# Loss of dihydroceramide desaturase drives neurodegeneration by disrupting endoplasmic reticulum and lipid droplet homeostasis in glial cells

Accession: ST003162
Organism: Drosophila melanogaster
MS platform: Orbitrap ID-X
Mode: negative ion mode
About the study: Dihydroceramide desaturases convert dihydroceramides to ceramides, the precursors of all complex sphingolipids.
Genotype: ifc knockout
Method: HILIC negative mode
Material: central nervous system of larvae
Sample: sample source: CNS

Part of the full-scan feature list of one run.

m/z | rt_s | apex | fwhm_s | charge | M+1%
166.957 | 899 | 3.1e3 | 44 | - | -
103.015 | 899 | 3.0e3 | 29 | - | -
122.025 | 899 | 2.8e3 | 10 | - | -
108.020 | 899 | 2.6e3 | 19 | - | -
122.036 | 899 | 2.6e3 | 17 | - | -
99.926 | 899 | 2.0e3 | 12 | - | -
78.959 | 901 | 4.2e3 | 25 | - | -
141.030 | 901 | 2.7e3 | 8 | - | -
107.050 | 901 | 2.6e3 | 14 | - | -
115.051 | 901 | 2.2e3 | 17 | - | -
97.040 | 903 | 6.4e3 | 12 | - | -
194.906 | 903 | 4.3e3 | 35 | - | -
88.004 | 903 | 3.7e3 | 14 | - | -
133.041 | 903 | 3.3e3 | 8 | - | -
155.046 | 903 | 2.7e3 | 12 | - | -
105.046 | 903 | 2.6e3 | 19 | - | -
113.024 | 903 | 2.5e3 | 56 | - | -
146.025 | 903 | 2.3e3 | 21 | - | -
74.994 | 905 | 4.3e3 | 15 | - | -
194.869 | 905 | 2.9e3 | 43 | - | -
125.036 | 905 | 2.9e3 | 21 | - | -
170.036 | 905 | 2.0e3 | 62 | - | -
94.980 | 907 | 2.5e4 | 44 | - | -
114.936 | 907 | 7.4e3 | 23 | - | -
111.020 | 907 | 5.2e3 | 42 | - | -
123.056 | 907 | 3.1e3 | 23 | - | -
144.057 | 907 | 2.9e3 | 23 | - | -
129.056 | 907 | 2.9e3 | 10 | - | -
116.934 | 907 | 2.9e3 | 23 | - | -
120.972 | 907 | 2.7e3 | 17 | - | -
125.024 | 907 | 2.0e3 | 23 | - | -
99.019 | 909 | 8.1e3 | 23 | - | -
112.004 | 909 | 3.3e3 | 25 | - | -
132.057 | 909 | 2.6e3 | 14 | - | -
139.051 | 909 | 2.4e3 | 41 | - | -
122.025 | 909 | 2.3e3 | 15 | - | -
146.025 | 909 | 2.2e3 | 13 | - | -
95.980 | 911 | 4.9e3 | 64 | - | -
111.056 | 911 | 4.0e3 | 31 | - | -
116.025 | 911 | 3.6e3 | 23 | - | -
120.057 | 911 | 3.1e3 | 12 | - | -
105.046 | 911 | 2.8e3 | 12 | - | -
150.989 | 911 | 2.8e3 | 35 | - | -
155.046 | 911 | 2.4e3 | 12 | - | -
127.897 | 911 | 2.3e3 | 13 | - | -
94.993 | 915 | 2.6e4 | 37 | - | -
173.494 | 915 | 4.1e3 | 27 | - | -
116.934 | 915 | 3.3e3 | 19 | - | -
86.025 | 915 | 3.2e3 | 8 | - | -
162.982 | 915 | 2.7e3 | 13 | - | -
127.015 | 915 | 2.4e3 | 10 | - | -
120.972 | 915 | 2.4e3 | 8 | - | -
94.001 | 915 | 2.2e3 | 15 | - | -
93.000 | 917 | 9.2e3 | 8 | - | -
136.040 | 917 | 3.5e3 | 10 | - | -
108.020 | 917 | 2.9e3 | 10 | - | -
107.050 | 917 | 2.5e3 | 15 | - | -
142.051 | 919 | 5.3e3 | 54 | - | -
96.960 | 919 | 4.3e3 | 29 | - | -
115.040 | 919 | 3.3e3 | 23 | - | -
103.015 | 919 | 3.3e3 | 27 | - | -
85.029 | 919 | 3.2e3 | 27 | - | -
108.045 | 919 | 2.3e3 | 17 | - | -
138.031 | 920 | 5.2e3 | 27 | - | -
130.051 | 920 | 4.0e3 | 8 | - | -
137.035 | 920 | 3.7e3 | 19 | - | -
110.025 | 920 | 3.5e3 | 46 | - | -
143.071 | 920 | 2.0e3 | 40 | - | -
255.229 | 922 | 6.6e3 | 62 | - | -
93.019 | 922 | 5.6e3 | 13 | - | -
124.040 | 922 | 5.3e3 | 46 | - | -
96.009 | 922 | 4.2e3 | 17 | - | -
157.123 | 922 | 3.5e3 | 10 | - | -
105.046 | 922 | 2.9e3 | 10 | - | -
93.035 | 922 | 2.5e3 | 31 | - | -
115.051 | 922 | 2.4e3 | 17 | - | -
199.170 | 922 | 2.4e3 | 15 | - | -
122.025 | 922 | 2.3e3 | 10 | - | -
150.056 | 922 | 2.2e3 | 29 | - | -
88.988 | 922 | 2.0e3 | 25 | - | -
157.052 | 924 | 9.4e3 | 21 | - | -
97.040 | 924 | 6.6e3 | 37 | - | -
94.979 | 924 | 3.5e3 | 8 | - | -
125.035 | 924 | 3.3e3 | 19 | - | -
127.051 | 924 | 3.1e3 | 17 | - | -
166.957 | 924 | 2.9e3 | 15 | - | -
139.051 | 924 | 2.6e3 | 33 | - | -
99.926 | 924 | 2.3e3 | 23 | - | -
130.087 | 928 | 1.9e4 | 238 | - | -
173.495 | 928 | 4.5e3 | 15 | - | -
74.994 | 928 | 4.3e3 | 13 | - | -
112.004 | 928 | 4.1e3 | 12 | - | -
142.041 | 928 | 3.2e3 | 39 | - | -
132.057 | 928 | 2.9e3 | 37 | - | -
176.961 | 928 | 2.9e3 | 8 | - | -
143.035 | 928 | 2.7e3 | 27 | - | -
162.031 | 928 | 2.1e3 | 23 | - | -
118.009 | 928 | 2.1e3 | 23 | - | -
93.008 | 930 | 2.6e4 | 12 | - | -
108.020 | 930 | 3.3e3 | 27 | - | -
